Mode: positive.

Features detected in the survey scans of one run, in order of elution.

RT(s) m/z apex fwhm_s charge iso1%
913 380.329 5.0e1 5 - -
914 423.351 9.1e1 9 - -
914 576.528 8.1e1 4 - -
914 563.510 8.0e1 8 - -
914 525.509 6.9e1 4 - -
914 588.534 6.8e1 14 - -
914 502.420 6.7e1 5 - -
914 660.632 4.5e1 6 - -
914 479.429 1.1e2 19 - -
914 504.447 1.0e2 33 - -
914 481.445 9.8e1 4 - -
914 513.416 7.4e1 15 - -
914 553.518 6.9e1 4 - -
914 636.613 6.6e1 5 - -
914 630.574 5.8e1 4 - -
914 514.427 5.4e1 5 - -
914 648.626 4.8e1 6 - -
914 397.338 4.6e1 5 - -
914 273.167 4.2e1 13 - -
915 113.016 1.2e2 41 - -
915 438.388 9.8e1 4 - -
915 453.408 9.7e1 16 - -
915 606.589 8.3e1 3 - -
915 574.514 8.0e1 6 - -
915 716.538 7.8e1 10 - -
915 409.344 7.1e1 8 - -
915 540.538 6.8e1 8 - -
915 700.552 5.7e1 5 - -
915 381.209 3.9e1 4 - -
915 426.396 3.8e1 5 - -
915 480.446 1.3e2 38 - -
915 186.980 1.2e2 37 - -
915 535.496 1.0e2 5 - -
915 490.419 9.3e1 3 - -
915 433.351 7.7e1 5 - -
915 539.521 7.0e1 8 - -
915 511.393 5.4e1 13 - -
915 448.374 5.4e1 6 - -
915 678.677 3.8e1 9 - -
916 440.365 1.5e2 7 - -
916 556.451 9.8e1 4 - -
916 467.430 8.6e1 8 - -
916 488.404 6.9e1 6 - -
916 446.352 6.5e1 8 - -
916 597.494 6.3e1 12 - -
916 526.433 1.6e2 4 - -
916 479.421 1.1e2 7 - -
916 100.012 8.0e1 45 - -
916 497.395 6.6e1 4 - -
916 282.223 4.2e1 4 - -
916 156.992 4.1e1 12 - -
916 392.291 3.4e1 8 - -
917 524.509 1.1e2 10 - -
917 497.476 7.4e1 4 - -
917 502.430 7.0e1 3 - -
917 640.552 5.0e1 8 - -
917 657.546 4.4e1 4 - -
917 715.488 4.4e1 4 - -
917 678.249 4.3e1 7 - -
917 747.549 3.8e1 4 - -
917 114.016 3.8e1 32 - -
917 712.597 3.5e1 6 - -
917 510.495 1.4e2 9 - -
917 550.523 1.1e2 6 - -
917 602.557 6.7e1 5 - -
917 471.359 6.5e1 21 - -
917 612.507 6.1e1 9 - -
917 383.214 5.9e1 9 - -
917 553.449 5.7e1 8 - -
917 630.591 5.0e1 4 - -
917 391.285 4.9e1 5 - -
917 514.529 4.0e1 7 - -
917 302.897 3.8e1 7 - -
918 143.961 1.7e2 58 - -
918 424.365 9.3e1 8 - -
918 672.538 8.7e1 10 - -
918 594.588 8.6e1 11 - -
918 443.337 7.7e1 8 - -
918 599.504 7.4e1 5 - -
918 526.530 6.8e1 11 1 41
918 425.369 6.4e1 11 - -
918 101.508 6.1e1 33 - -
918 670.566 5.5e1 5 - -
918 420.348 4.5e1 3 - -
918 639.540 3.7e1 3 - -
918 621.614 3.2e1 3 - -
918 496.474 1.5e2 5 - -
918 452.403 1.2e2 13 - -
918 495.457 1.0e2 13 - -
918 702.533 1.0e2 18 - -
918 537.506 8.3e1 2 - -
918 411.361 6.5e1 2 - -
918 669.289 6.3e1 5 - -
918 142.991 6.3e1 59 - -
918 582.593 6.2e1 6 - -
918 472.366 4.1e1 8 - -
918 256.262 3.9e1 6 - -
918 500.511 3.4e1 9 - -
919 523.487 1.0e2 11 - -
919 145.954 5.9e1 6 - -
919 583.493 5.5e1 3 - -
919 611.504 5.1e1 6 - -
919 453.785 5.0e1 5 - -
919 486.380 4.7e1 7 - -
919 156.995 3.6e1 10 - -
919 584.479 1.0e2 7 - -
919 514.432 5.8e1 5 - -
919 664.673 4.6e1 3 - -
920 465.406 1.3e2 18 - -
920 538.519 1.1e2 8 - -
920 533.470 1.1e2 19 - -
920 284.909 1.0e2 21 - -
920 702.542 9.8e1 4 - -
920 585.488 9.7e1 13 - -
920 470.461 8.6e1 21 1 39
920 436.375 7.8e1 7 - -
920 484.490 7.7e1 5 - -
920 366.317 6.4e1 13 - -
920 457.350 6.1e1 8 - -
920 646.616 6.0e1 7 - -
920 616.581 5.7e1 7 - -
920 703.535 5.6e1 3 - -
920 431.328 5.6e1 8 - -
920 638.645 5.0e1 6 - -
920 655.564 4.4e1 5 - -
920 385.330 3.7e1 4 - -
920 518.460 1.2e2 31 - -
920 447.362 1.1e2 11 - -
920 478.431 1.1e2 7 - -
920 461.375 9.1e1 11 - -
920 632.596 8.8e1 10 - -
920 439.387 7.2e1 17 - -
920 502.411 6.8e1 3 - -
920 539.530 5.9e1 4 - -
920 497.381 5.1e1 3 - -
920 111.279 4.8e1 28 - -
920 653.552 3.7e1 6 - -
920 593.472 3.5e1 5 - -
920 752.543 3.5e1 3 - -
920 417.321 3.4e1 4 - -
921 141.983 1.6e2 53 - -
921 466.418 1.4e2 19 - -
921 524.503 1.3e2 9 - -
921 658.514 1.2e2 33 - -
921 574.524 1.1e2 11 - -
921 453.402 1.0e2 6 - -
921 497.480 7.2e1 4 - -
921 612.536 6.9e1 4 - -
921 686.570 6.8e1 4 - -
921 610.622 6.2e1 3 - -
921 605.553 6.0e1 6 - -
921 407.332 5.6e1 15 - -
921 643.540 5.5e1 6 - -
921 420.342 5.1e1 4 - -
921 156.990 4.9e1 20 - -
921 286.907 4.5e1 9 - -
921 619.422 3.9e1 3 - -
921 458.349 3.7e1 4 - -
921 751.508 3.2e1 5 - -
921 371.098 1.4e2 6 - -
921 512.513 9.1e1 12 - -
921 335.275 8.0e1 15 - -
921 605.565 6.1e1 7 - -
921 715.489 5.8e1 3 - -
921 494.805 5.4e1 16 - -
921 554.173 5.1e1 5 - -
921 153.954 3.4e1 9 - -
921 471.475 3.2e1 5 - -
922 243.884 1.3e2 41 - -
922 560.509 1.2e2 7 - -
922 491.420 1.1e2 3 - -
922 600.510 1.1e2 4 - -
922 530.461 1.0e2 20 - -
922 746.559 7.3e1 19 - -
922 648.621 6.5e1 6 - -
922 494.813 5.2e1 9 - -
922 339.269 3.6e1 6 - -
922 505.441 1.2e2 25 - -
922 419.341 1.2e2 44 - -
922 542.437 1.1e2 16 - -
922 620.596 8.9e1 7 - -
922 591.533 7.8e1 6 - -
922 483.459 7.6e1 6 - -
922 415.297 3.8e1 5 - -
922 607.610 3.8e1 3 - -
922 256.909 3.7e1 9 - -
923 140.995 1.3e2 57 - -
923 480.440 1.3e2 5 - -
923 571.471 1.1e2 19 - -
923 488.404 7.4e1 8 - -
923 624.636 7.0e1 8 - -
923 716.528 6.8e1 3 - -
923 592.267 4.0e1 6 - -
923 499.503 3.2e1 7 - -
923 562.516 1.3e2 10 - -
923 543.446 9.7e1 11 - -
923 490.427 9.5e1 7 - -
923 602.549 8.3e1 2 - -
923 568.568 8.2e1 16 - -
923 569.463 6.6e1 6 - -
923 636.629 6.6e1 5 - -
923 245.880 6.6e1 44 - -
923 273.172 4.2e1 6 - -
924 570.463 1.6e2 38 - -
924 584.488 1.1e2 5 - -
924 556.449 1.1e2 4 - -
924 593.574 6.8e1 7 - -
924 462.394 6.5e1 3 - -
924 630.580 6.4e1 5 - -
924 690.674 4.1e1 6 - -
924 500.513 3.4e1 8 - -
924 438.381 1.1e2 9 - -
924 559.488 9.2e1 12 - -
924 499.394 9.1e1 8 - -
924 656.556 7.3e1 6 - -
924 715.506 7.1e1 5 - -
924 581.577 6.5e1 11 - -
924 471.351 6.5e1 5 - -
924 514.421 5.2e1 7 - -
924 286.905 4.6e1 3 - -
924 542.563 3.2e1 11 - -
925 468.420 1.7e2 6 - -
925 586.498 1.3e2 5 - -
925 503.427 1.3e2 4 - -
925 481.438 1.2e2 10 - -
925 537.502 1.1e2 8 - -
925 519.458 1.1e2 27 - -
925 580.574 9.4e1 4 - -
925 622.618 8.6e1 20 - -
925 659.514 6.5e1 14 - -
925 790.591 5.2e1 15 - -
925 434.356 4.7e1 8 - -
925 444.338 3.9e1 5 - -
925 417.309 3.7e1 8 - -
925 524.500 1.5e2 4 - -
925 495.455 1.2e2 12 - -
925 542.440 1.1e2 5 - -
925 453.782 5.9e1 18 - -
925 442.424 5.5e1 6 - -
925 653.558 4.9e1 4 - -
925 327.264 3.5e1 6 - -
925 270.281 3.1e1 3 - -
925 313.901 3.1e1 6 - -
926 614.492 1.6e2 26 - -
926 535.488 1.2e2 11 - -
926 592.561 1.2e2 10 - -
926 571.482 1.2e2 7 - -
926 504.439 1.1e2 11 - -
926 144.984 9.9e1 26 - -
926 634.612 7.5e1 4 - -
926 425.371 7.5e1 5 - -
926 456.450 6.1e1 9 - -
926 145.957 6.0e1 5 - -
926 684.588 5.9e1 3 - -
926 703.551 5.8e1 5 - -
926 420.351 5.0e1 6 - -
926 486.495 4.0e1 4 - -
926 652.679 3.5e1 7 - -
926 534.490 1.6e2 26 - -
926 524.508 1.4e2 5 - -
926 509.476 1.3e2 4 - -
926 556.458 1.2e2 4 - -
926 489.410 1.2e2 4 - -
926 598.507 9.9e1 5 - -
926 601.513 8.8e1 5 - -
926 526.529 8.7e1 6 1 42
926 619.585 5.8e1 6 - -
926 149.023 5.8e1 48 - -
926 448.376 5.4e1 4 - -
926 429.314 5.3e1 10 - -
926 426.382 4.8e1 7 - -
926 393.320 4.6e1 5 - -
926 151.951 3.7e1 14 - -
927 507.456 1.4e2 32 - -
927 512.413 9.7e1 6 - -
927 422.366 7.7e1 14 - -
927 660.627 6.5e1 3 - -
927 446.349 6.3e1 3 - -
927 363.273 5.5e1 6 - -
927 704.530 4.2e1 8 - -
927 510.482 1.8e2 5 - -
927 449.376 1.1e2 9 - -
927 554.558 9.7e1 12 - -
927 628.528 8.7e1 4 - -
927 443.335 8.3e1 6 - -
927 539.527 8.1e1 3 - -
927 646.604 7.9e1 6 - -
927 149.950 6.5e1 3 - -
927 630.466 5.1e1 4 - -
927 446.339 4.9e1 13 - -
927 458.353 4.3e1 5 - -
928 590.545 1.3e2 19 - -
928 600.503 1.2e2 4 - -
928 547.488 1.1e2 18 - -
928 335.279 8.9e1 4 - -
928 450.388 7.8e1 9 - -
928 631.545 6.9e1 7 - -
928 511.389 6.9e1 10 - -
928 514.429 6.6e1 4 - -
928 644.605 5.7e1 11 - -
928 499.499 3.4e1 5 - -
928 552.536 1.4e2 3 - -
928 537.494 1.2e2 4 - -
928 397.339 7.8e1 15 - -
928 409.352 7.5e1 9 - -
928 371.287 4.7e1 7 - -
928 286.904 4.2e1 15 - -
928 513.510 3.9e1 3 - -
928 153.951 3.2e1 8 - -
928 117.959 3.1e1 10 - -
929 556.450 1.3e2 3 - -
929 461.379 1.0e2 4 - -
929 223.989 8.4e1 28 - -
929 422.360 7.7e1 23 - -
929 686.547 6.0e1 7 - -
929 609.605 6.0e1 7 - -
929 286.909 4.3e1 9 - -
929 469.343 4.0e1 7 - -
929 788.606 3.7e1 4 - -
929 338.340 3.6e1 3 - -
929 467.420 1.1e2 7 - -
929 525.509 9.2e1 5 - -
929 539.515 8.9e1 3 - -
929 498.500 8.7e1 10 - -
929 500.407 4.6e1 4 - -
929 485.490 4.1e1 13 - -
929 751.520 3.8e1 3 - -
930 552.527 1.5e2 3 - -
930 502.419 9.5e1 18 - -
930 497.477 9.1e1 8 - -
930 610.603 8.1e1 4 - -
930 469.427 8.1e1 2 - -
930 596.599 7.9e1 12 - -
930 351.265 5.5e1 18 - -
930 282.274 5.0e1 4 - -
930 692.672 4.3e1 4 - -
930 394.341 4.2e1 4 - -
930 353.282 3.8e1 10 - -
930 405.314 3.4e1 9 - -
930 574.521 1.2e2 3 - -
930 540.445 8.7e1 3 - -
930 568.573 8.3e1 4 - -
930 648.632 7.7e1 11 - -
931 509.470 1.3e2 6 - -
931 533.468 1.2e2 9 - -
931 588.538 1.0e2 8 - -
931 271.272 9.5e1 5 - -
931 555.451 8.5e1 20 - -
931 436.370 8.0e1 15 - -
931 659.522 6.8e1 3 - -
931 514.525 4.3e1 11 - -
931 678.246 3.6e1 9 - -
932 518.458 1.3e2 13 - -
932 517.440 1.1e2 29 - -
932 504.444 1.1e2 9 - -
932 594.579 1.1e2 15 - -
932 585.493 9.9e1 11 - -
932 544.474 9.7e1 33 - -
932 490.422 9.6e1 10 - -
932 513.406 8.8e1 4 - -
932 567.457 6.4e1 5 - -
932 273.166 4.5e1 16 - -
932 417.325 4.4e1 5 - -
932 673.624 4.1e1 9 - -
932 682.591 3.9e1 8 - -
932 402.296 3.8e1 7 - -
932 599.507 1.1e2 10 - -
932 556.457 1.1e2 3 - -
932 271.275 1.1e2 4 - -
932 526.520 1.0e2 6 - -
932 584.484 9.7e1 4 - -
932 602.550 9.6e1 9 - -
932 635.624 5.3e1 3 - -
932 377.297 5.2e1 8 - -
932 282.278 4.8e1 15 - -
932 102.090 4.4e1 17 - -
932 652.673 4.2e1 6 - -
932 584.609 3.5e1 6 - -
933 616.571 8.3e1 9 - -
933 568.462 5.3e1 4 - -
933 442.429 4.9e1 13 - -
933 472.381 4.8e1 2 - -
933 449.380 1.5e2 5 - -
933 335.272 9.7e1 7 - -
933 582.573 9.2e1 7 - -
933 646.610 8.1e1 8 - -
933 488.403 7.3e1 8 - -
933 408.354 6.3e1 4 - -
933 474.385 6.0e1 9 - -
933 497.386 5.7e1 4 - -
933 633.596 5.6e1 4 - -
933 494.813 4.9e1 9 - -
933 341.280 3.9e1 7 - -
933 665.567 3.9e1 3 - -
933 730.552 3.7e1 4 - -
934 586.493 1.4e2 4 - -
934 533.474 1.3e2 14 - -
934 542.443 1.2e2 3 - -
934 478.425 1.2e2 41 - -
934 499.394 1.0e2 7 - -
